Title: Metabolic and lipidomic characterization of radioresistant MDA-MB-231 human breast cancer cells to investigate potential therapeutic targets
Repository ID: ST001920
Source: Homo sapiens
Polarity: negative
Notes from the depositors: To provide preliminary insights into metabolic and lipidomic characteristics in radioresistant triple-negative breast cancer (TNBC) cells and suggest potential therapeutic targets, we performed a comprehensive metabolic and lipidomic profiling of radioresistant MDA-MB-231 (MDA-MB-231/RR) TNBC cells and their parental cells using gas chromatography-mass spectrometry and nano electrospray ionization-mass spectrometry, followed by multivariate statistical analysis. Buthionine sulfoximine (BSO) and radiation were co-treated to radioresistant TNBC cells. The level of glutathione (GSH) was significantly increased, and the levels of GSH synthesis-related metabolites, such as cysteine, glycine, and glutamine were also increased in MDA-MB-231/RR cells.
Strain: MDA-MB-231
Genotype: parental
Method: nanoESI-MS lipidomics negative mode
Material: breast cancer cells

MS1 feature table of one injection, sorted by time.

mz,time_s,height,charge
614.4,97,3.3e3,-
836.1,97,3.0e3,-
630.3,97,2.8e3,-
744.6,97,2.5e3,-
863.7,97,6.8e3,-
888.6,97,4.6e3,-
834.5,97,4.5e3,-
783.9,97,4.2e3,-
609.3,97,6.5e3,-
835.6,97,6.0e3,1
568.1,97,5.2e3,-
810.5,97,3.6e3,-
567.2,98,4.8e3,-
566.7,98,4.1e3,-
580.0,98,3.2e3,-
641.1,98,3.1e3,-
618.2,98,2.9e3,-
721.5,98,2.9e3,-
890.6,98,2.6e3,-
484.3,98,2.4e3,-
808.0,98,6.5e3,-
583.6,98,6.3e3,-
538.2,98,5.9e3,-
886.7,98,5.0e3,-
1062.8,98,2.6e3,-
511.3,98,5.5e3,-
783.7,98,4.0e3,-
593.5,98,3.4e3,-
581.0,98,3.3e3,-
757.4,98,3.0e3,-
640.0,98,2.9e3,-
787.9,98,6.5e3,-
594.9,98,4.2e3,-
632.8,98,3.7e3,-
511.7,98,3.5e3,-
598.0,98,2.8e3,-
557.7,98,3.4e3,-
591.8,98,3.3e3,-
722.6,98,3.2e3,-
863.0,98,2.4e3,-
785.0,98,5.4e3,-
818.4,98,5.3e3,-
591.2,98,3.4e3,-
804.6,98,3.1e3,-
507.1,98,2.9e3,-
835.0,98,2.6e3,-
830.9,98,2.5e3,-
835.8,98,4.8e3,-
534.2,98,4.7e3,-
560.5,98,4.6e3,-
550.2,98,3.6e3,-
1041.6,98,3.3e3,-
832.1,98,3.0e3,-
631.0,98,2.9e3,-
600.2,98,2.9e3,-
577.3,98,2.8e3,-
508.2,98,2.7e3,-
556.9,98,6.7e3,-
761.5,98,5.6e3,-
790.5,98,5.0e3,-
889.7,98,3.8e3,-
812.5,98,3.7e3,-
1067.2,98,3.2e3,-
581.2,98,3.1e3,-
1065.4,98,3.0e3,-
861.7,99,4.3e3,-
510.3,99,3.9e3,-
589.7,99,3.6e3,-
615.1,99,3.1e3,-
626.2,99,2.4e3,-
1063.8,99,3.3e3,-
641.1,99,2.8e3,-
1014.5,99,2.5e3,-
1086.9,99,2.5e3,-
616.1,99,6.7e3,-
808.4,99,6.2e3,-
863.6,99,6.0e3,1
750.6,99,3.2e3,-
617.4,99,2.8e3,-
773.5,99,2.7e3,-
821.6,99,2.5e3,-
582.0,99,6.0e3,-
578.0,99,4.5e3,-
540.1,99,4.3e3,-
832.4,99,3.4e3,-
640.1,99,3.0e3,-
812.4,99,2.7e3,-
590.9,99,2.7e3,-
1087.6,99,2.4e3,-
759.5,99,5.1e3,-
834.6,99,4.0e3,-
775.6,99,3.6e3,-
590.4,99,3.4e3,-
748.9,99,3.1e3,-
512.1,99,2.9e3,-
1041.5,99,2.6e3,-
789.4,99,6.6e3,-
819.5,99,3.4e3,-
883.7,99,3.1e3,-
762.7,99,2.4e3,-
596.2,99,6.1e3,-
595.0,99,5.4e3,-
809.9,99,4.0e3,-
776.6,99,3.9e3,-
580.7,99,3.0e3,-
844.5,99,2.6e3,-
559.9,99,5.2e3,-
836.5,99,4.5e3,-
592.2,99,4.2e3,-
1066.9,99,3.3e3,-
846.5,99,2.7e3,-
838.6,99,2.6e3,1
802.3,99,2.4e3,1
758.4,100,5.0e3,-
568.2,100,4.9e3,-
558.2,100,4.8e3,-
582.1,100,4.3e3,-
775.6,100,3.9e3,-
806.5,100,3.7e3,-
1068.4,100,3.6e3,-
576.1,100,3.2e3,-
1039.5,100,3.0e3,-
628.2,100,2.4e3,-
718.6,100,5.8e3,-
617.1,100,4.4e3,-
1040.8,100,3.5e3,-
579.1,100,2.7e3,-
746.5,100,2.7e3,-
777.7,100,2.7e3,-
858.6,100,2.6e3,1
750.6,100,2.6e3,-
766.5,100,2.5e3,-
1090.6,100,2.4e3,-
583.8,100,4.9e3,-
1040.2,100,3.7e3,-
1066.9,100,3.6e3,-
540.5,100,2.8e3,-
863.6,100,6.7e3,-
785.2,100,6.5e3,-
607.0,100,6.3e3,-
510.4,100,4.1e3,-
809.5,100,4.1e3,-
791.6,100,2.6e3,-
1042.7,100,2.6e3,-
634.6,100,2.5e3,-
911.8,100,2.4e3,-
759.2,100,5.2e3,-
1088.6,100,2.9e3,-
830.8,100,2.5e3,-
600.2,100,2.5e3,-
508.8,100,5.2e3,-
889.6,100,3.6e3,-
792.5,100,2.9e3,-
578.1,100,4.5e3,-
861.6,100,4.3e3,1
757.7,100,3.7e3,-
552.4,100,2.7e3,-
1066.0,100,2.7e3,-
748.6,100,5.5e3,-
595.6,100,4.0e3,-
588.5,100,3.7e3,-
831.6,100,3.4e3,1
810.4,100,3.3e3,-
557.4,100,2.8e3,-
1039.2,100,2.6e3,-
621.0,100,2.4e3,-
789.1,101,5.2e3,-
580.5,101,3.7e3,-
634.8,101,2.9e3,-
816.4,101,2.7e3,-
548.8,101,2.5e3,-
575.7,101,2.5e3,-
819.5,101,3.3e3,-
837.6,101,2.9e3,-
722.8,101,2.7e3,-
596.3,101,5.5e3,-
774.6,101,3.1e3,-
831.7,101,3.0e3,-
642.2,101,2.6e3,1
566.5,101,5.5e3,-
613.0,101,4.9e3,-
789.8,101,4.2e3,-
614.1,101,3.9e3,-
861.9,101,2.7e3,-
721.7,101,2.4e3,-
507.1,101,3.0e3,-
618.2,101,2.4e3,-
789.3,101,5.5e3,-
567.3,101,5.1e3,-
550.3,101,3.8e3,-
540.2,101,3.8e3,-
630.8,101,3.1e3,-
568.2,101,6.1e3,1
595.3,101,5.9e3,-
578.4,101,4.6e3,-
588.9,102,5.2e3,-
719.6,102,3.9e3,1
776.8,102,3.4e3,-
633.3,102,3.1e3,-
511.3,102,5.0e3,-
580.3,102,3.7e3,-
863.9,102,3.5e3,-
577.1,102,2.5e3,-
549.1,102,3.4e3,-
591.6,102,3.0e3,-
610.3,102,6.4e3,-
568.4,102,5.4e3,-
556.8,102,4.9e3,-
592.1,102,4.2e3,-
864.7,102,3.6e3,-
805.4,102,3.6e3,-
533.1,102,3.6e3,-
883.6,102,2.9e3,-
844.5,102,2.8e3,-
626.2,102,2.5e3,-
582.5,102,6.2e3,-
631.0,102,4.1e3,-
834.0,102,3.3e3,-
773.7,102,3.0e3,-
577.0,102,2.5e3,-
616.2,102,5.1e3,-
557.2,102,4.1e3,-
511.0,102,6.5e3,-
809.4,102,3.9e3,-
591.1,102,3.6e3,-
792.5,102,3.4e3,-
762.5,102,3.3e3,-
592.6,102,3.1e3,-
581.1,102,2.7e3,-
747.6,102,6.7e3,1
776.6,102,3.9e3,-
580.1,102,3.5e3,-
632.4,102,2.7e3,-
764.5,102,2.5e3,-
595.2,103,5.4e3,-
833.6,103,3.9e3,-
533.3,103,3.2e3,-
581.4,103,3.1e3,-
746.6,103,2.8e3,-
582.5,103,5.6e3,-
576.2,103,4.4e3,-
1040.5,103,3.7e3,-
540.4,103,2.7e3,-
821.6,103,2.5e3,-
606.1,103,2.5e3,-
761.0,103,5.5e3,-
818.5,103,4.0e3,-
631.2,103,4.0e3,-
775.7,103,3.4e3,-
774.6,103,3.3e3,-
777.5,103,3.2e3,1
551.5,103,3.1e3,-
1039.6,103,3.0e3,-
1085.0,103,2.5e3,1
886.6,103,6.3e3,-
861.6,103,4.3e3,-
567.9,103,3.8e3,-
510.0,103,3.3e3,-
593.3,103,3.3e3,-
1067.6,103,3.2e3,-
759.0,103,3.2e3,-
634.1,103,3.0e3,-
642.0,103,2.6e3,-
746.5,103,2.6e3,-
833.1,103,2.5e3,-
1064.4,103,2.4e3,-
538.7,103,6.4e3,-
761.4,103,6.0e3,-
831.3,103,3.4e3,-
630.4,103,3.4e3,-
750.7,103,3.0e3,1
640.1,103,2.7e3,-
812.4,103,2.7e3,-
510.6,103,2.6e3,-
605.2,103,2.5e3,-
886.3,103,3.2e3,-
1067.9,103,2.7e3,-
749.5,103,2.4e3,-
626.2,103,2.4e3,-
611.3,103,5.7e3,-
790.4,103,5.1e3,-
507.2,103,2.8e3,-
792.6,103,2.7e3,-
816.4,103,2.6e3,-
888.3,103,2.4e3,-
807.6,103,6.5e3,-
886.6,103,5.7e3,-
758.4,103,5.3e3,-
616.1,103,4.9e3,-
594.9,103,4.4e3,-
836.5,103,4.3e3,1
552.1,103,4.2e3,-
806.7,103,3.9e3,-
613.8,103,3.3e3,-
835.6,104,5.3e3,1
606.4,104,4.3e3,-
834.5,104,4.2e3,-
844.5,104,2.8e3,1
807.9,104,6.5e3,-
718.6,104,5.2e3,-
556.9,104,4.9e3,-
552.3,104,3.7e3,-
578.6,104,3.5e3,-
549.1,104,3.4e3,-
579.1,104,3.2e3,-
1065.7,104,3.0e3,-
640.4,104,2.5e3,-
810.9,104,2.5e3,-
607.8,104,4.6e3,-
613.9,104,4.0e3,-
557.9,104,3.8e3,-
1065.4,104,2.9e3,-
1013.6,104,2.8e3,-
811.5,104,2.8e3,-
852.7,104,2.8e3,-
635.1,104,2.7e3,-
1012.5,104,2.5e3,-
861.6,104,4.9e3,-
617.1,104,3.7e3,-
632.4,104,3.6e3,-
889.7,104,3.6e3,1
883.6,104,3.2e3,-
1068.7,104,3.1e3,-
819.6,104,3.0e3,-
615.5,104,2.8e3,-
838.6,104,2.6e3,-
635.2,104,2.4e3,-
844.6,104,2.4e3,-
1061.1,104,2.4e3,-
1087.7,104,2.4e3,-
610.1,104,6.4e3,-
776.6,104,4.0e3,-
718.7,104,3.6e3,-
805.6,104,3.6e3,-
816.5,104,3.2e3,-
748.3,104,3.1e3,-
864.6,104,3.0e3,-
719.7,104,2.7e3,-
859.6,104,2.6e3,-
587.8,104,5.8e3,-
758.2,104,5.3e3,-
582.4,104,5.2e3,-
596.3,104,5.1e3,-
550.2,104,4.1e3,-
597.2,104,4.1e3,-
551.1,104,3.7e3,-
1040.4,104,3.1e3,-
791.5,104,3.0e3,-
591.3,104,3.0e3,-
1039.9,104,2.8e3,-
693.6,104,2.5e3,1
598.1,104,2.7e3,1
775.9,104,2.4e3,-
606.9,104,5.6e3,-
624.1,104,2.9e3,-
590.5,104,2.9e3,-
833.8,104,2.7e3,-
512.3,105,3.1e3,-
632.0,105,3.1e3,-
791.5,105,2.6e3,-
864.8,105,2.4e3,-
610.5,105,5.8e3,-
590.0,105,3.7e3,-
1038.7,105,3.0e3,-
569.1,105,2.8e3,-
591.1,105,3.7e3,-
510.5,105,3.3e3,-
577.8,105,3.1e3,-
1063.5,105,2.8e3,-
507.1,105,2.7e3,-
576.5,105,2.7e3,-
534.2,105,4.8e3,-
750.6,105,3.0e3,-
889.5,105,2.7e3,-
508.1,105,2.5e3,-
745.6,105,2.4e3,-
538.2,105,6.5e3,-
606.7,105,5.8e3,-
539.5,105,4.7e3,-
618.1,105,3.5e3,-
818.2,105,3.0e3,-
532.8,105,3.0e3,-
593.7,105,4.8e3,-
835.5,105,4.8e3,1
775.5,105,3.0e3,-
569.2,105,2.9e3,-
595.6,105,2.8e3,-
566.6,105,6.0e3,-
776.0,105,2.8e3,-
598.4,105,2.6e3,-
551.1,106,3.9e3,-
595.2,106,5.5e3,-
783.9,106,3.8e3,-
630.8,106,3.5e3,-
888.8,106,3.4e3,-
638.1,106,2.8e3,-
569.1,106,2.7e3,-
511.1,106,6.2e3,-
558.4,106,5.3e3,-
540.1,106,3.6e3,1
